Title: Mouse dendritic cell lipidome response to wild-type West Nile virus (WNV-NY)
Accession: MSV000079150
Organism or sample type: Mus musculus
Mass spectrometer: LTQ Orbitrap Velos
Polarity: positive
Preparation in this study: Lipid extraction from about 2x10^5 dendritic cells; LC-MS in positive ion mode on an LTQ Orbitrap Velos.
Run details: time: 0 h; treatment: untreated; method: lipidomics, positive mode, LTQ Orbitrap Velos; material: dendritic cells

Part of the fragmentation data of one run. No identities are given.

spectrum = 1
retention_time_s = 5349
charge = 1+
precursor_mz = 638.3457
<mz>581.2668</mz><i>11.4</i>
<mz>582.3033</mz><i>100.0</i>
<mz>583.2799</mz><i>5.4</i>
<mz>621.3925</mz><i>10.2</i>

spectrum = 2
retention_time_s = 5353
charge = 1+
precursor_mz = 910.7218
<mz>290.1092</mz><i>42.0</i>
<mz>625.4540</mz><i>28.9</i>
<mz>649.2690</mz><i>36.8</i>
<mz>650.7324</mz><i>21.7</i>
<mz>653.5168</mz><i>32.0</i>
<mz>692.9612</mz><i>38.8</i>
<mz>722.5607</mz><i>32.4</i>
<mz>868.0302</mz><i>38.7</i>
<mz>892.9270</mz><i>100.0</i>
<mz>893.6315</mz><i>25.4</i>

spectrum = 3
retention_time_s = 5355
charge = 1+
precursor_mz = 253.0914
<mz>151.0896</mz><i>9.8</i>
<mz>168.8906</mz><i>19.5</i>
<mz>176.9560</mz><i>21.6</i>
<mz>193.0347</mz><i>100.0</i>
<mz>195.1309</mz><i>32.6</i>
<mz>197.1549</mz><i>12.5</i>
<mz>210.9694</mz><i>87.5</i>
<mz>221.2093</mz><i>10.7</i>
<mz>225.1361</mz><i>13.8</i>
<mz>235.1619</mz><i>77.3</i>

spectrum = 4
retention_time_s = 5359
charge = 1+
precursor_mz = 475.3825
<mz>141.1719</mz><i>46.2</i>
<mz>169.1254</mz><i>29.1</i>
<mz>271.1538</mz><i>37.6</i>
<mz>289.1956</mz><i>50.0</i>
<mz>303.2740</mz><i>36.2</i>
<mz>317.2166</mz><i>36.0</i>
<mz>321.3110</mz><i>53.7</i>
<mz>385.0731</mz><i>23.2</i>
<mz>415.2050</mz><i>51.6</i>
<mz>457.4732</mz><i>100.0</i>

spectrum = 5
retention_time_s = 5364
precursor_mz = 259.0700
<mz>153.1824</mz><i>16.5</i>
<mz>159.1918</mz><i>19.5</i>
<mz>177.2065</mz><i>20.5</i>
<mz>195.0407</mz><i>15.5</i>
<mz>199.1779</mz><i>39.1</i>
<mz>217.1392</mz><i>70.5</i>
<mz>227.2226</mz><i>28.0</i>
<mz>231.2763</mz><i>24.2</i>
<mz>241.2986</mz><i>100.0</i>
<mz>242.2639</mz><i>30.7</i>

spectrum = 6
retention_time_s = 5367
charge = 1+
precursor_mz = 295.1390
<mz>102.9099</mz><i>17.0</i>
<mz>116.9690</mz><i>86.4</i>
<mz>141.0019</mz><i>23.8</i>
<mz>146.9471</mz><i>16.8</i>
<mz>151.1789</mz><i>20.4</i>
<mz>178.9745</mz><i>88.4</i>
<mz>180.9179</mz><i>100.0</i>
<mz>239.1412</mz><i>16.8</i>
<mz>277.2184</mz><i>25.9</i>
<mz>292.0341</mz><i>19.9</i>

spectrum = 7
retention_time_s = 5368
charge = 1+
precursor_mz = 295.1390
<mz>149.0746</mz><i>9.3</i>
<mz>151.1581</mz><i>11.4</i>
<mz>193.1161</mz><i>12.0</i>
<mz>237.1506</mz><i>21.6</i>
<mz>245.2557</mz><i>14.4</i>
<mz>253.2046</mz><i>12.2</i>
<mz>259.0936</mz><i>8.8</i>
<mz>263.2930</mz><i>12.7</i>
<mz>277.2540</mz><i>100.0</i>
<mz>278.1926</mz><i>37.7</i>

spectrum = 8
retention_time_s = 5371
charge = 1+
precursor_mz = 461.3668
<mz>99.1222</mz><i>48.5</i>
<mz>113.1283</mz><i>6.8</i>
<mz>141.0698</mz><i>69.7</i>
<mz>148.9843</mz><i>13.7</i>
<mz>155.1027</mz><i>66.5</i>
<mz>289.0582</mz><i>100.0</i>
<mz>303.2003</mz><i>78.7</i>
<mz>307.2582</mz><i>49.8</i>
<mz>321.2481</mz><i>33.8</i>
<mz>443.3754</mz><i>20.8</i>

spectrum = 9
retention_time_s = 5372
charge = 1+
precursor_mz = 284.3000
<mz>158.1813</mz><i>8.8</i>
<mz>228.2324</mz><i>5.4</i>
<mz>248.3016</mz><i>10.6</i>
<mz>249.2173</mz><i>50.1</i>
<mz>266.2611</mz><i>24.9</i>
<mz>267.2640</mz><i>100.0</i>

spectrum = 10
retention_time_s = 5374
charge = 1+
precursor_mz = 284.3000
<mz>158.1172</mz><i>8.7</i>
<mz>200.1444</mz><i>4.1</i>
<mz>247.2248</mz><i>8.6</i>
<mz>248.2729</mz><i>11.1</i>
<mz>249.2330</mz><i>42.7</i>
<mz>256.2394</mz><i>12.3</i>
<mz>266.2017</mz><i>23.4</i>
<mz>267.2390</mz><i>100.0</i>

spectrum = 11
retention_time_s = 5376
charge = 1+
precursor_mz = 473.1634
<mz>91.1058</mz><i>5.7</i>
<mz>102.9035</mz><i>5.8</i>
<mz>116.9687</mz><i>21.9</i>
<mz>195.0372</mz><i>100.0</i>
<mz>208.0907</mz><i>7.6</i>
<mz>218.8522</mz><i>7.3</i>
<mz>237.0843</mz><i>34.5</i>
<mz>253.8363</mz><i>6.1</i>
<mz>299.0929</mz><i>6.8</i>
<mz>375.7600</mz><i>6.9</i>

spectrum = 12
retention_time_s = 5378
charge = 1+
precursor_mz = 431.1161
<mz>98.9851</mz><i>100.0</i>
<mz>208.9550</mz><i>18.7</i>
<mz>210.9516</mz><i>9.1</i>
<mz>316.9291</mz><i>10.3</i>
<mz>361.0301</mz><i>6.0</i>
<mz>413.0808</mz><i>23.4</i>

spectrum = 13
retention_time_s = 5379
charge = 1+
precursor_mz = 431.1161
<mz>208.9403</mz><i>18.7</i>
<mz>237.1049</mz><i>72.6</i>
<mz>311.3584</mz><i>10.0</i>
<mz>318.9332</mz><i>38.5</i>
<mz>320.9519</mz><i>100.0</i>
<mz>343.0594</mz><i>18.5</i>
<mz>371.1762</mz><i>10.3</i>
<mz>375.2419</mz><i>34.9</i>
<mz>413.0902</mz><i>92.3</i>
<mz>414.1595</mz><i>14.1</i>

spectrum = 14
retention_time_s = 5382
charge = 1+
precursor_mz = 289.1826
<mz>98.9852</mz><i>14.7</i>
<mz>106.0871</mz><i>11.3</i>
<mz>116.9101</mz><i>22.6</i>
<mz>121.0296</mz><i>19.8</i>
<mz>144.9412</mz><i>12.6</i>
<mz>162.9751</mz><i>13.3</i>
<mz>172.9729</mz><i>91.9</i>
<mz>173.9731</mz><i>9.7</i>
<mz>174.9157</mz><i>100.0</i>
<mz>224.9684</mz><i>8.7</i>

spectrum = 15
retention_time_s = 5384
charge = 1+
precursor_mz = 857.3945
<mz>573.8885</mz><i>76.4</i>
<mz>600.6919</mz><i>97.8</i>
<mz>643.6071</mz><i>68.1</i>
<mz>768.9586</mz><i>47.1</i>
<mz>795.5302</mz><i>45.6</i>
<mz>797.6587</mz><i>69.6</i>
<mz>800.4794</mz><i>41.3</i>
<mz>814.6373</mz><i>70.2</i>
<mz>839.7468</mz><i>100.0</i>
<mz>840.5508</mz><i>54.6</i>

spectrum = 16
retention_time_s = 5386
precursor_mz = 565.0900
<mz>271.1901</mz><i>10.0</i>
<mz>279.2131</mz><i>6.5</i>
<mz>309.3229</mz><i>14.4</i>
<mz>335.0822</mz><i>16.6</i>
<mz>371.1279</mz><i>55.0</i>
<mz>453.2270</mz><i>7.9</i>
<mz>509.1964</mz><i>100.0</i>
<mz>546.5441</mz><i>7.9</i>
<mz>547.5173</mz><i>24.8</i>
<mz>548.3803</mz><i>6.8</i>

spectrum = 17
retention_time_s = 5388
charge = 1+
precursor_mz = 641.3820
<mz>194.9504</mz><i>100.0</i>
<mz>578.6201</mz><i>24.7</i>
<mz>581.4573</mz><i>25.4</i>
<mz>583.4775</mz><i>32.4</i>
<mz>585.5008</mz><i>25.2</i>
<mz>605.1416</mz><i>43.1</i>
<mz>622.6329</mz><i>46.5</i>
<mz>623.5089</mz><i>65.7</i>
<mz>624.4581</mz><i>43.2</i>
<mz>632.6030</mz><i>24.4</i>

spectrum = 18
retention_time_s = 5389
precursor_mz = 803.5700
<mz>219.1091</mz><i>100.0</i>
<mz>220.1917</mz><i>66.2</i>
<mz>221.1328</mz><i>29.3</i>
<mz>709.3345</mz><i>13.7</i>
<mz>711.6931</mz><i>9.4</i>
<mz>725.3531</mz><i>13.4</i>
<mz>757.5269</mz><i>9.6</i>
<mz>767.8882</mz><i>9.3</i>
<mz>785.4237</mz><i>24.2</i>
<mz>786.3734</mz><i>50.0</i>

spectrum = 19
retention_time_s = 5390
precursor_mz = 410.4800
<mz>175.1908</mz><i>9.5</i>
<mz>216.9491</mz><i>100.0</i>
<mz>298.2962</mz><i>8.2</i>
<mz>350.2206</mz><i>39.6</i>
<mz>351.1953</mz><i>23.7</i>
<mz>352.2810</mz><i>9.6</i>
<mz>365.1247</mz><i>9.3</i>
<mz>375.3254</mz><i>8.2</i>
<mz>392.3151</mz><i>55.2</i>
<mz>393.3549</mz><i>43.5</i>

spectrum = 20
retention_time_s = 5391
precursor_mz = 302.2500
<mz>90.9826</mz><i>1.9</i>
<mz>159.1678</mz><i>2.0</i>
<mz>216.2757</mz><i>1.9</i>
<mz>240.2339</mz><i>5.6</i>
<mz>241.2380</mz><i>16.9</i>
<mz>265.0809</mz><i>1.9</i>
<mz>302.2479</mz><i>100.0</i>

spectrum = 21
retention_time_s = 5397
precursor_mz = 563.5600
<mz>237.0966</mz><i>41.8</i>
<mz>255.1646</mz><i>18.5</i>
<mz>282.2596</mz><i>100.0</i>
<mz>293.2068</mz><i>76.6</i>
<mz>313.2531</mz><i>13.7</i>
<mz>474.7926</mz><i>18.5</i>
<mz>503.2875</mz><i>16.1</i>
<mz>507.4761</mz><i>45.0</i>
<mz>545.4579</mz><i>57.1</i>
<mz>546.9353</mz><i>32.6</i>

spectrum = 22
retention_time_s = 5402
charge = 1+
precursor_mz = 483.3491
<mz>197.0111</mz><i>17.1</i>
<mz>329.2267</mz><i>39.3</i>
<mz>343.2192</mz><i>39.3</i>
<mz>344.2359</mz><i>14.7</i>
<mz>369.1476</mz><i>16.7</i>
<mz>409.3783</mz><i>18.2</i>
<mz>423.2665</mz><i>31.4</i>
<mz>447.2363</mz><i>18.1</i>
<mz>465.4167</mz><i>100.0</i>
<mz>466.3792</mz><i>57.7</i>
